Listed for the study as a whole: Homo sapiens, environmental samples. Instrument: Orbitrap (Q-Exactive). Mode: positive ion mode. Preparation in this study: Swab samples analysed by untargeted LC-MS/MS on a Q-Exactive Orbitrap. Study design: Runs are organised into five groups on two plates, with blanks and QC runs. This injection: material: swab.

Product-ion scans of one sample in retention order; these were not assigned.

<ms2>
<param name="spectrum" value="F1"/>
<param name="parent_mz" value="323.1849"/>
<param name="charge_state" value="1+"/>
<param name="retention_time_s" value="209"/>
<moz>81.071 83.050 86.097 91.055 93.070 95.050 95.086 97.065 99.044 107.086 109.065 111.081 123.081 125.096 133.101 135.081 149.096 153.091 233.165 305.179 307.195 323.188</moz>
<y>0.21 0.25 0.51 0.35 0.26 0.22 0.27 0.19 0.39 0.32 0.29 0.21 0.42 0.26 0.20 0.32 0.27 0.24 0.22 0.21 0.21 1.00</y>
</ms2>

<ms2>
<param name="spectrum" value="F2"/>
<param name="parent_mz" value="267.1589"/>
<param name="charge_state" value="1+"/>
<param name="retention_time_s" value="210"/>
<moz>81.070 85.065 93.070 95.086 97.065 99.045 107.086 109.065 111.081 119.086 121.101 123.081 135.081 145.101 149.096 181.122 189.127 191.106 209.117 231.138 249.148 267.161</moz>
<y>0.40 0.33 0.37 0.43 0.35 0.55 0.56 0.38 0.27 0.30 0.46 0.51 0.30 0.27 0.36 0.27 0.25 0.31 0.42 0.42 0.47 1.00</y>
</ms2>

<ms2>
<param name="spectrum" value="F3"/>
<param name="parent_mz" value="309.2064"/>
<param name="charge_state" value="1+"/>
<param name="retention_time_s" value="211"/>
<moz>81.070 83.050 93.070 95.086 99.044 99.081 105.070 107.086 109.065 119.086 121.102 123.081 125.096 127.112 133.101 135.080 149.096 153.091 163.112 205.122 291.200 309.209</moz>
<y>0.33 1.00 0.36 0.35 0.61 0.29 0.30 0.41 0.39 0.28 0.30 0.53 0.83 0.30 0.35 0.38 0.52 0.32 0.36 0.29 0.51 0.53</y>
</ms2>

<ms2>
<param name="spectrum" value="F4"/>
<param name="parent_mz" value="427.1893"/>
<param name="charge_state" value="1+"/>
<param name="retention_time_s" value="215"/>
<moz>81.070 83.050 93.070 95.050 95.086 99.045 105.070 107.086 109.065 121.101 123.044 123.080 125.060 125.096 127.076 149.096 151.039 167.107 177.054 183.101 247.133 275.127</moz>
<y>0.46 0.55 0.55 0.53 0.48 1.00 0.40 0.71 0.65 0.40 0.86 0.52 0.43 0.93 0.44 0.42 0.92 0.42 0.54 0.44 0.56 0.64</y>
</ms2>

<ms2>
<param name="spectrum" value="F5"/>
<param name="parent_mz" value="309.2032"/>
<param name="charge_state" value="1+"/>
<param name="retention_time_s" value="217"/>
<moz>93.070 95.086 99.044 99.081 105.070 107.049 107.086 109.065 109.101 121.101 123.081 125.096 127.075 133.065 137.060 161.060 162.068 163.112 205.122 209.153 235.075 291.200</moz>
<y>0.53 0.46 1.00 0.44 0.46 0.49 0.75 0.66 0.53 0.51 0.76 0.62 0.45 0.56 0.67 0.43 0.71 0.53 0.44 0.46 0.48 0.67</y>
</ms2>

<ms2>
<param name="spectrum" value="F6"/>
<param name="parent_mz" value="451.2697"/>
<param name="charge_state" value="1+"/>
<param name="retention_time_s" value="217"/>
<moz>99.043 125.094 137.059 165.090 225.110 251.125 309.167 335.182 336.186 349.198 375.215 377.193 393.224 394.229 433.257 434.259 451.268</moz>
<y>0.02 0.03 0.02 0.02 0.02 0.06 0.02 0.37 0.08 0.03 0.02 0.05 0.14 0.03 0.06 0.02 1.00</y>
</ms2>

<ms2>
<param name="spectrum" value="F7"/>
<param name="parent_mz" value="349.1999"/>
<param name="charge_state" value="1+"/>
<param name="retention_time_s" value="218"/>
<moz>81.070 93.070 95.086 99.044 101.060 107.086 109.065 123.081 125.096 133.063 135.080 149.096 175.073 183.102 190.096 209.117 233.115 291.161 293.174 331.189 333.205 349.198</moz>
<y>0.04 0.04 0.05 0.07 0.05 0.05 0.04 0.04 0.03 0.04 0.04 0.05 0.07 0.05 0.05 0.04 0.05 0.04 0.04 0.04 0.06 1.00</y>
</ms2>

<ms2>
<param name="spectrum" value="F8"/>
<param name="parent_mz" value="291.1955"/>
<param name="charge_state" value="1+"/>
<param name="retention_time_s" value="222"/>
<moz>81.070 93.070 95.086 99.045 99.081 105.070 107.086 109.065 109.101 119.086 121.102 123.081 125.096 131.085 133.101 135.080 147.117 149.096 163.114 273.189 275.201 291.199</moz>
<y>0.44 0.61 0.57 0.60 0.44 0.55 0.93 0.59 0.46 0.65 0.46 0.78 0.64 0.45 0.55 0.64 0.52 0.78 0.45 0.57 0.46 1.00</y>
</ms2>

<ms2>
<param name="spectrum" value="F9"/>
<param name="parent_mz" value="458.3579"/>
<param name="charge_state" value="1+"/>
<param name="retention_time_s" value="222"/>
<moz>85.065 93.070 95.086 99.044 107.086 109.065 123.044 123.080 125.096 127.075 127.112 143.107 149.096 155.106 165.091 183.102 209.117 211.132 295.190 359.258 367.117 377.274</moz>
<y>0.45 0.49 0.49 0.97 0.71 0.65 0.51 0.60 1.00 0.59 0.46 0.46 0.46 0.53 0.63 0.46 0.49 0.53 0.83 0.79 0.58 0.51</y>
</ms2>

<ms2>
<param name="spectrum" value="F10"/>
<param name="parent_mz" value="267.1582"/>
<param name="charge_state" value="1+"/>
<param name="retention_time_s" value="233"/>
<moz>81.070 93.070 95.049 95.086 97.065 99.044 105.070 107.086 109.065 109.102 111.081 121.101 123.081 125.096 133.101 147.117 149.096 167.107 209.117 233.154 249.148 267.157</moz>
<y>0.13 0.10 0.07 0.15 0.09 0.11 0.08 0.15 0.08 0.08 0.08 0.13 0.12 0.07 0.08 0.07 0.08 0.08 0.16 0.10 0.14 1.00</y>
</ms2>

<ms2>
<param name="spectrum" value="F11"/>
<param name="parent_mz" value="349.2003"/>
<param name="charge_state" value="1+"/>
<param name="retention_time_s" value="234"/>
<moz>81.070 85.065 93.070 95.050 95.086 97.065 99.045 105.070 107.086 109.065 109.102 119.086 121.101 123.080 125.096 135.081 149.096 155.107 173.117 331.191 333.210 349.199</moz>
<y>0.09 0.07 0.11 0.09 0.10 0.07 0.15 0.06 0.11 0.12 0.12 0.06 0.08 0.08 0.10 0.10 0.07 0.10 0.24 0.06 0.09 1.00</y>
</ms2>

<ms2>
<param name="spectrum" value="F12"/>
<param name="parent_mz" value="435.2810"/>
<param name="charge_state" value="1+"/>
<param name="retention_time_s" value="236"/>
<moz>89.061 93.070 95.051 95.086 99.045 107.086 109.065 111.082 123.081 125.096 135.082 149.025 149.060 149.096 153.091 165.093 167.070 209.080 293.141 377.162 377.230 435.278</moz>
<y>0.03 0.03 0.03 0.03 0.03 0.04 0.04 0.02 0.03 0.04 0.02 0.03 0.03 0.03 0.03 0.02 0.04 0.03 0.04 0.03 0.05 1.00</y>
</ms2>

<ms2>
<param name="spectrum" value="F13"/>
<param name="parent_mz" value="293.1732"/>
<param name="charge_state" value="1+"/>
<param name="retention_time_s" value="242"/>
<moz>81.070 93.070 95.086 99.044 99.081 107.086 109.065 109.102 119.086 121.101 123.081 125.096 127.112 133.101 137.096 147.117 149.096 151.112 159.117 275.205 277.184 293.177</moz>
<y>0.32 0.39 0.46 0.48 0.36 0.48 0.39 0.33 0.31 0.30 0.35 0.31 0.30 0.31 0.25 0.36 0.47 0.31 0.28 0.33 0.26 1.00</y>
</ms2>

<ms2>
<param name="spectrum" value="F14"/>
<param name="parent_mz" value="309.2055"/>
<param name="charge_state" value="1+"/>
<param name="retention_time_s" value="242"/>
<moz>81.070 93.070 95.086 99.044 99.081 107.086 109.065 109.101 119.086 121.101 123.081 125.096 133.101 135.080 147.119 151.112 155.107 163.114 275.205 291.200 293.215 309.209</moz>
<y>0.62 0.74 0.87 1.00 0.57 0.79 0.50 0.50 0.51 0.61 0.86 0.70 0.50 0.46 0.43 0.53 0.44 0.42 0.47 0.96 0.44 0.86</y>
</ms2>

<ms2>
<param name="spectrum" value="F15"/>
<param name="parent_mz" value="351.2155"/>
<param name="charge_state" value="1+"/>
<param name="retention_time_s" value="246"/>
<moz>81.071 85.065 93.070 95.050 95.086 99.044 105.070 107.086 109.065 109.101 111.081 119.086 121.102 123.081 125.096 133.101 135.081 141.093 145.103 315.200 333.210 351.214</moz>
<y>0.03 0.03 0.03 0.02 0.06 0.04 0.02 0.05 0.03 0.02 0.03 0.02 0.03 0.04 0.04 0.03 0.02 0.02 0.02 0.02 0.03 1.00</y>
</ms2>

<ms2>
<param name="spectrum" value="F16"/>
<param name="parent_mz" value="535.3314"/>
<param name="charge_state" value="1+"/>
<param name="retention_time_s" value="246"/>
<moz>81.071 95.086 99.045 107.086 109.066 111.081 123.081 125.096 135.081 137.061 145.102 149.097 251.125 309.166 333.207 335.183 379.214 393.226 419.242 477.284 517.319 535.328</moz>
<y>0.03 0.04 0.05 0.05 0.03 0.04 0.04 0.07 0.03 0.04 0.03 0.03 0.04 0.05 0.03 0.05 0.03 0.06 0.07 0.06 0.05 1.00</y>
</ms2>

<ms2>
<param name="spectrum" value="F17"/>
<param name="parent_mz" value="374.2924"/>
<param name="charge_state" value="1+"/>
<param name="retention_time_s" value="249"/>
<moz>81.070 85.065 93.070 95.086 99.045 107.086 109.102 119.087 121.103 123.081 125.096 137.096 149.096 153.093 155.109 165.091 183.102 189.114 193.159 211.169 293.216 311.226</moz>
<y>0.65 0.49 0.53 0.66 0.47 1.00 0.49 0.45 0.48 0.84 0.99 0.49 0.47 0.45 0.45 0.58 0.68 0.47 0.52 0.99 0.89 0.50</y>
</ms2>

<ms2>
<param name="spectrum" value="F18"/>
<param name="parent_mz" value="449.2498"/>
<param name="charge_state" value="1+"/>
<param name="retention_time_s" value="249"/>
<moz>81.071 93.070 95.051 95.086 97.066 99.044 105.071 107.086 109.065 109.103 119.086 123.081 125.096 137.061 137.098 189.115 191.107 193.121 227.127 251.129 351.220 433.262</moz>
<y>0.46 0.51 0.43 0.78 0.46 0.83 0.41 0.65 0.55 0.56 0.53 0.51 0.85 0.48 0.43 0.48 0.49 1.00 0.81 0.43 0.67 0.52</y>
</ms2>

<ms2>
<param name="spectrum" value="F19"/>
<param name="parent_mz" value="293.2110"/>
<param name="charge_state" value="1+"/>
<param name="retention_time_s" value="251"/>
<moz>81.071 93.070 95.050 95.086 99.044 99.081 107.049 107.086 111.082 119.086 123.080 125.096 127.112 133.101 147.119 149.096 151.112 165.127 177.055 277.148 277.184 293.215</moz>
<y>0.39 0.71 0.83 0.61 0.41 0.56 0.39 0.61 0.39 0.42 0.48 0.43 0.40 0.46 0.38 0.52 0.70 0.51 0.55 0.53 0.38 1.00</y>
</ms2>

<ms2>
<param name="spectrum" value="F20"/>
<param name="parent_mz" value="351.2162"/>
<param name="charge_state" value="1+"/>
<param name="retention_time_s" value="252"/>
<moz>81.070 93.070 95.050 95.086 97.066 99.045 107.086 109.065 109.101 111.081 119.087 121.102 123.081 125.096 135.081 135.118 147.082 147.118 153.093 165.091 333.211 351.214</moz>
<y>0.07 0.09 0.05 0.09 0.05 0.09 0.11 0.08 0.06 0.06 0.05 0.06 0.07 0.10 0.06 0.05 0.05 0.05 0.05 0.06 0.05 1.00</y>
</ms2>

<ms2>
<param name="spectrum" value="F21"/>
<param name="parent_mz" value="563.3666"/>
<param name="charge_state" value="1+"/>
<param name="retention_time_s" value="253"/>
<moz>79.055 81.071 83.086 89.060 95.050 95.086 97.102 99.045 107.086 109.065 123.081 125.096 133.087 143.071 189.113 199.096 213.112 227.127 245.140 363.217 371.151 563.366</moz>
<y>0.03 0.03 0.04 0.06 0.04 0.04 0.04 0.03 0.05 0.04 0.04 0.08 0.03 0.04 0.05 0.06 0.08 0.06 0.04 0.04 0.04 1.00</y>
</ms2>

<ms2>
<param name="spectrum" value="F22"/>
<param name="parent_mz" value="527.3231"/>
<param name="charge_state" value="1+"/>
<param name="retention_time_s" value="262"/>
<moz>81.070 83.050 89.060 93.070 95.050 95.086 97.065 97.102 99.044 107.086 109.065 109.102 119.086 121.102 123.081 125.096 133.101 149.096 153.091 183.102 367.210 527.325</moz>
<y>0.34 0.24 0.25 0.48 0.27 0.26 0.28 0.21 0.54 0.50 0.31 0.25 0.20 0.25 0.36 0.49 0.26 0.29 0.28 0.27 0.25 1.00</y>
</ms2>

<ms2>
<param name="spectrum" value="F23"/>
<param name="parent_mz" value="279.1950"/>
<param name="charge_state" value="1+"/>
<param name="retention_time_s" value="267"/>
<moz>81.070 91.055 93.070 95.050 95.086 99.045 99.081 105.070 107.086 109.065 109.101 117.070 119.086 121.103 123.081 135.081 149.023 151.112 163.112 233.133 261.185 279.199</moz>
<y>0.44 0.33 0.25 0.19 0.50 0.20 0.17 0.37 0.27 0.23 0.29 0.25 0.17 0.16 0.18 0.16 0.43 0.30 0.20 0.26 0.20 1.00</y>
</ms2>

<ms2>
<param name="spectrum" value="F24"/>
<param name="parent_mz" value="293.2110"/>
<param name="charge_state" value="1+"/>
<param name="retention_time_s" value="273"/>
<moz>81.070 93.070 95.050 95.086 99.045 99.081 107.086 109.065 109.102 119.086 121.101 123.081 125.096 133.101 135.117 137.096 149.133 151.112 177.128 177.164 275.205 293.215</moz>
<y>0.59 0.40 0.32 0.69 0.33 0.30 0.74 0.30 0.44 0.35 0.69 0.53 0.53 0.32 0.35 0.30 0.36 0.30 0.30 1.00 0.41 0.54</y>
</ms2>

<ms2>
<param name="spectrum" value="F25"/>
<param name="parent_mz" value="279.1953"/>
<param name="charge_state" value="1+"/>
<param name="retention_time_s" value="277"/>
<moz>81.070 91.055 93.070 95.086 99.081 105.070 107.086 109.065 109.101 111.117 117.070 119.086 121.101 125.060 127.112 133.065 133.101 135.117 149.023 149.134 261.185 279.198</moz>
<y>0.70 0.39 0.43 0.98 0.30 0.44 0.58 0.40 0.57 0.28 0.26 0.29 0.48 0.51 0.43 0.68 0.31 0.45 0.56 0.31 0.28 1.00</y>
</ms2>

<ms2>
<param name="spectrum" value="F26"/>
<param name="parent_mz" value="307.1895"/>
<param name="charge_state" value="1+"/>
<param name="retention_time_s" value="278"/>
<moz>81.070 83.086 93.070 95.086 105.070 107.086 109.102 119.086 121.101 125.096 127.112 133.101 135.080 145.101 147.117 153.091 189.127 207.138 289.184 289.220 291.195 307.194</moz>
<y>0.25 0.25 0.51 0.30 0.20 0.39 0.28 0.25 0.21 0.16 0.43 0.22 0.48 0.16 0.52 0.45 0.21 0.29 0.18 0.36 0.20 1.00</y>
</ms2>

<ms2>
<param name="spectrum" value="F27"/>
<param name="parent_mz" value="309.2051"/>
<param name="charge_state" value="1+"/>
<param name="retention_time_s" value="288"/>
<moz>81.071 83.086 93.070 95.086 99.045 99.081 105.070 107.086 109.101 111.081 119.086 121.101 123.081 125.096 133.101 135.081 137.096 149.096 151.112 291.195 293.215 309.204</moz>
<y>0.38 0.19 0.37 0.43 0.56 0.34 0.20 0.40 0.36 0.22 0.26 0.25 0.32 0.38 0.19 0.20 0.26 0.20 0.22 0.63 0.23 1.00</y>
</ms2>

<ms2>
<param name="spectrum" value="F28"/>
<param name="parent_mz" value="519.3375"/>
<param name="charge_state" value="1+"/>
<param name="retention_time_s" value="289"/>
<moz>81.070 93.070 95.086 97.065 97.102 99.045 107.086 109.102 121.102 123.044 123.081 125.096 145.103 149.060 149.096 151.113 159.119 163.075 165.092 193.088 453.194 519.336</moz>
<y>0.08 0.08 0.10 0.06 0.06 0.06 0.10 0.10 0.06 0.06 0.08 0.12 0.05 0.13 0.08 0.05 0.05 0.07 0.05 0.05 0.05 1.00</y>
</ms2>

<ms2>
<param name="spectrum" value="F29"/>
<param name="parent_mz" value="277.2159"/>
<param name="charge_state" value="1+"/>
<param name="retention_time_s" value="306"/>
<moz>79.055 81.070 91.055 93.070 95.086 105.070 107.086 109.102 117.070 119.086 121.101 123.117 133.101 135.117 145.101 147.117 149.023 149.132 151.112 159.117 161.132 165.055</moz>
<y>0.49 0.65 0.33 1.00 0.66 0.30 0.78 0.44 0.19 0.29 0.91 0.17 0.35 0.98 0.18 0.27 0.48 0.41 0.18 0.18 0.19 0.33</y>
</ms2>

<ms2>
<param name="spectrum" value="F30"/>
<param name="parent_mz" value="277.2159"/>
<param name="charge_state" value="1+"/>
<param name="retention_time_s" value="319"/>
<moz>79.055 81.070 91.055 93.070 95.050 95.086 99.081 105.070 107.086 109.101 119.086 121.101 123.117 133.101 135.117 147.117 149.023 149.133 151.112 161.132 179.143 235.169</moz>
<y>0.41 1.00 0.27 0.81 0.25 0.93 0.25 0.33 0.61 0.50 0.25 0.44 0.28 0.26 0.46 0.25 0.45 0.28 0.41 0.23 0.27 0.61</y>
</ms2>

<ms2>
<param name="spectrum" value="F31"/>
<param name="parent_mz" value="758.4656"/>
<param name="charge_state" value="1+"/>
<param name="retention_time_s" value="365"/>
<moz>633.454 634.458 635.460 677.480 678.484</moz>
<y>1.00 0.42 0.06 0.16 0.15</y>
</ms2>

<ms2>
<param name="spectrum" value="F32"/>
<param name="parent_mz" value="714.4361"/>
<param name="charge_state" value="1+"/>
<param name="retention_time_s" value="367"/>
<moz>89.060 133.086 283.263 284.266 589.428 590.431 591.434 633.454 634.458 635.461</moz>
<y>0.09 0.05 0.13 0.06 1.00 0.40 0.05 0.35 0.29 0.07</y>
</ms2>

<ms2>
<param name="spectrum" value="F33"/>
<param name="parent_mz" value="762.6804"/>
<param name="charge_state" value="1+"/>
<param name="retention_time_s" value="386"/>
<moz>85.102 89.060 255.232 283.263 284.266 311.294 312.297</moz>
<y>0.04 0.09 0.18 1.00 0.22 0.53 0.11</y>
</ms2>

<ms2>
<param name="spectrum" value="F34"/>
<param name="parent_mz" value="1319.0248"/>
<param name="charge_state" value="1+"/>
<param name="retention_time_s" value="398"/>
<moz>85.103 89.061 117.091 133.088 283.263 284.266 311.294</moz>
<y>0.07 0.15 0.05 0.06 1.00 0.16 0.15</y>
</ms2>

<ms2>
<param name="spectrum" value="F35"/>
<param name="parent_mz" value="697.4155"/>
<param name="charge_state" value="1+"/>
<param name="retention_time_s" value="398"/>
<moz>573.434 617.459 618.463 619.465</moz>
<y>0.12 1.00 0.41 0.07</y>
</ms2>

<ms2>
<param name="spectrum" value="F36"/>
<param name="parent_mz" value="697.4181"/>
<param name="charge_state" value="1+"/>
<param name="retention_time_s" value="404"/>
<moz>573.433 574.437 617.459 618.463 619.467</moz>
<y>0.29 0.06 1.00 0.44 0.05</y>
</ms2>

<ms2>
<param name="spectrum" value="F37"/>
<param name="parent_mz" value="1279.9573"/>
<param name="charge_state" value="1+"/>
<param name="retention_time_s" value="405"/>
<moz>89.061 115.113 117.092 125.983 173.156 200.173 283.267 284.267 285.271 299.065 311.298 323.723 534.602 577.960 1279.956</moz>
<y>0.03 0.08 0.03 0.02 0.12 0.02 0.10 0.18 0.05 0.03 0.03 0.02 0.03 0.02 1.00</y>
</ms2>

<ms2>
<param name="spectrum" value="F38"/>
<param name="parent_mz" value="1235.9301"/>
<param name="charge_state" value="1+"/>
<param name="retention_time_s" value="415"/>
<moz>89.060 196.782 283.265 284.269 285.270 311.297 312.302 566.829 658.335 783.278 886.808 979.697 1235.930</moz>
<y>0.02 0.01 0.07 0.08 0.02 0.01 0.01 0.01 0.01 0.01 0.01 0.02 1.00</y>
</ms2>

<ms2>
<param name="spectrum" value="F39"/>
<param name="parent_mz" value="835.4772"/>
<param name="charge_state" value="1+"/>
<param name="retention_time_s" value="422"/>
<moz>87.046 89.061 99.082 112.088 115.077 117.091 133.088 175.136 239.090 311.299 601.465 602.479 645.491 646.501 715.532 716.536 717.549 835.481</moz>
<y>0.03 0.03 0.01 0.01 0.01 0.03 0.02 0.01 0.01 0.01 0.06 0.01 0.04 0.01 0.10 0.05 0.01 1.00</y>
</ms2>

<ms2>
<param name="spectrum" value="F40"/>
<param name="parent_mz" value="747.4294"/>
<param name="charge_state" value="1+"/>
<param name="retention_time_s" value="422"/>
<moz>89.060 112.088 142.940 239.086 309.134 513.413 557.438 627.480 628.484 629.484 747.429</moz>
<y>0.01 0.01 0.01 0.01 0.01 0.01 0.02 0.12 0.05 0.01 1.00</y>
</ms2>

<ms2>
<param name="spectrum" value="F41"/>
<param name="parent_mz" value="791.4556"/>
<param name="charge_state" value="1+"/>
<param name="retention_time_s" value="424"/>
<moz>89.060 117.092 142.940 239.087 557.437 601.466 671.507 672.510 673.514 791.456</moz>
<y>0.01 0.01 0.01 0.01 0.02 0.02 0.14 0.06 0.01 1.00</y>
</ms2>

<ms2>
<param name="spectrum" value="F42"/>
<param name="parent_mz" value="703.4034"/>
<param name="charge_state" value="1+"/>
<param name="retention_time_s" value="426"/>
<moz>89.060 133.086 142.939 195.063 239.086 265.102 283.113 283.262 513.412 583.454 584.457 585.462 623.446 703.403</moz>
<y>0.01 0.01 0.01 0.01 0.01 0.01 0.01 0.01 0.01 0.11 0.05 0.01 0.01 1.00</y>
</ms2>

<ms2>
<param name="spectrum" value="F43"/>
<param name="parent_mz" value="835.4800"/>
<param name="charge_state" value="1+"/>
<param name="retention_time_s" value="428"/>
<moz>87.046 89.061 115.076 117.091 133.088 601.464 645.492 715.533 716.536 717.552 835.482</moz>
<y>0.01 0.01 0.01 0.01 0.01 0.02 0.02 0.14 0.06 0.01 1.00</y>
</ms2>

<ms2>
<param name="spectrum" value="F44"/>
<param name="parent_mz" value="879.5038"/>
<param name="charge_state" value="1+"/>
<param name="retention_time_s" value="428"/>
<moz>83.087 85.102 87.045 89.061 115.076 117.092 133.087 177.113 221.240 239.089 297.283 645.487 646.500 689.530 690.535 759.559 760.555 879.508</moz>
<y>0.01 0.01 0.01 0.03 0.01 0.02 0.02 0.01 0.01 0.01 0.01 0.04 0.01 0.02 0.01 0.10 0.05 1.00</y>
</ms2>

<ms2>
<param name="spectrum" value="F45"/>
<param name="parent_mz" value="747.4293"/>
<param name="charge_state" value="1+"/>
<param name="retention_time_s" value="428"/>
<moz>142.940 239.086 557.436 627.480 628.484 629.484 747.429</moz>
<y>0.01 0.01 0.01 0.11 0.05 0.01 1.00</y>
</ms2>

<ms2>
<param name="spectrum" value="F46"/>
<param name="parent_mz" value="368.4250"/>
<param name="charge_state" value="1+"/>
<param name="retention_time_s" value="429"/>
<moz>85.077 368.425</moz>
<y>0.02 1.00</y>
</ms2>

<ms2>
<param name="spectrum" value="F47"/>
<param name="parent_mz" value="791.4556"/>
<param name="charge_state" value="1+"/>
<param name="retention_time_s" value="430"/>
<moz>89.060 133.087 239.090 601.462 627.492 671.506 672.509 673.516 791.455</moz>
<y>0.01 0.01 0.01 0.01 0.01 0.12 0.05 0.01 1.00</y>
</ms2>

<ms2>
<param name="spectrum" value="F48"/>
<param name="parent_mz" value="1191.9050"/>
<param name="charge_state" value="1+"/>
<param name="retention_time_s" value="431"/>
<moz>85.979 89.061 102.098 200.985 218.772 283.264 284.266 566.769 1191.904</moz>
<y>0.01 0.01 0.01 0.01 0.01 0.02 0.03 0.01 1.00</y>
</ms2>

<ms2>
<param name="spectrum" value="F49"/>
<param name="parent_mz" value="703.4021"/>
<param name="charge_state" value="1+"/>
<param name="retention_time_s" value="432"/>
<moz>89.060 117.093 133.087 142.940 239.090 265.107 283.264 583.454 584.457 623.461 703.403</moz>
<y>0.02 0.02 0.01 0.01 0.01 0.01 0.02 0.10 0.04 0.01 1.00</y>
</ms2>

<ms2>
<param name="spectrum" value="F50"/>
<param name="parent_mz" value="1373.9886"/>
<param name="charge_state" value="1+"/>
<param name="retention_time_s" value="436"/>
<moz>86.007 95.068 385.710 533.084 540.524 1373.984</moz>
<y>0.05 0.06 0.07 0.06 0.06 1.00</y>
</ms2>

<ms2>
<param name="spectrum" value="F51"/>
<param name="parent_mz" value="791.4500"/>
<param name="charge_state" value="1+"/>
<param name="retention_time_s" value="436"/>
<moz>81.071 85.077 87.045 89.061 90.978 99.081 115.077 117.093 133.086 282.252 283.265 311.297 461.411 480.903 551.848 592.921 607.460 671.506 672.509 673.513 724.524 791.451</moz>
<y>0.01 0.03 0.03 0.04 0.01 0.01 0.02 0.04 0.01 0.01 0.01 0.02 0.01 0.01 0.01 0.01 0.01 0.14 0.08 0.01 0.01 1.00</y>
</ms2>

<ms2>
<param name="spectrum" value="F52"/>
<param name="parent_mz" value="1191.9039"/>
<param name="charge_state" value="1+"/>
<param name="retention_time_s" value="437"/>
<moz>85.946 89.061 124.013 131.008 283.265 284.269 285.272 431.677 489.078 505.600 521.545 564.482 774.659 935.672 1181.057 1191.904</moz>
<y>0.01 0.01 0.01 0.01 0.02 0.01 0.01 0.01 0.01 0.01 0.01 0.01 0.01 0.01 0.01 1.00</y>
</ms2>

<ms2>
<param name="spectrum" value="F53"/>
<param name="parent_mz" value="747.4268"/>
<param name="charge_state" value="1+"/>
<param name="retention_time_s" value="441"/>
<moz>78.080 85.073 85.077 85.102 87.045 89.061 105.035 110.073 117.092 133.087 142.940 283.268 311.299 429.526 627.482 628.493 724.096 725.511 725.835 747.428</moz>
<y>0.01 0.01 0.04 0.01 0.03 0.06 0.01 0.01 0.02 0.03 0.01 0.02 0.01 0.01 0.09 0.03 0.01 0.04 0.01 1.00</y>
</ms2>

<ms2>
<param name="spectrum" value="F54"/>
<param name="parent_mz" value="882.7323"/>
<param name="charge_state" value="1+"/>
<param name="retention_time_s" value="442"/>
<moz>87.045 89.061 115.076 117.092 133.087 145.122 146.127 283.268 311.295 447.355 747.433</moz>
<y>0.13 0.09 0.09 0.14 0.06 1.00 0.09 0.11 0.16 0.10 0.16</y>
</ms2>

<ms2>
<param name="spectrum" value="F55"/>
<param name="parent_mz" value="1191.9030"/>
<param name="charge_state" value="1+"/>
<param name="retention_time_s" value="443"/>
<moz>81.104 91.116 283.267 284.271 285.274 646.184 901.926 935.683 1118.193 1191.902</moz>
<y>0.01 0.01 0.01 0.05 0.01 0.01 0.01 0.02 0.01 1.00</y>
</ms2>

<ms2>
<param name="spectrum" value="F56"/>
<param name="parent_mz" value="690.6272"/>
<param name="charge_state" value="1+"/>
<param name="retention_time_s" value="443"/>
<moz>89.061 283.263 284.266</moz>
<y>0.07 1.00 0.20</y>
</ms2>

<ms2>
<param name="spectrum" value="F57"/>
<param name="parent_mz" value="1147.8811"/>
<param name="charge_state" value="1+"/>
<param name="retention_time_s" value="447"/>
<moz>91.058 254.320 283.264 388.929 401.018 445.093 1147.879</moz>
<y>0.02 0.02 0.02 0.02 0.02 0.02 1.00</y>
</ms2>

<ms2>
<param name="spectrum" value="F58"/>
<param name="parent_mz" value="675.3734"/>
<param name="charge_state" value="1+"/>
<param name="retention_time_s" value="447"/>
<moz>81.032 85.102 87.045 89.061 90.978 115.077 117.093 133.087 175.136 233.178 255.236 283.263 284.266 311.294 312.299 555.422 556.436 607.457 607.955 642.478 642.981 675.372</moz>
<y>0.02 0.01 0.06 0.06 0.01 0.06 0.09 0.04 0.06 0.02 0.04 0.24 0.07 0.26 0.10 0.10 0.05 0.04 0.03 0.04 0.02 1.00</y>
</ms2>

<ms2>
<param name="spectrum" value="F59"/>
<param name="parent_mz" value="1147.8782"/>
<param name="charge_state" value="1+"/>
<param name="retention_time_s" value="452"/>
<moz>89.061 226.139 276.697 283.267 284.270 1147.877</moz>
<y>0.01 0.01 0.01 0.01 0.01 1.00</y>
</ms2>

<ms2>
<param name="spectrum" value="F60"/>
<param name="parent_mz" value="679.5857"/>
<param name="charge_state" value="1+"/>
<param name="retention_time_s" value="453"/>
<moz>87.045 89.061 115.077 117.092 357.972 380.254 415.943 439.210 495.272 496.845 576.315 601.474 625.783 679.584</moz>
<y>0.01 0.02 0.01 0.02 0.01 0.01 0.01 0.02 0.02 0.01 0.01 0.02 0.01 1.00</y>
</ms2>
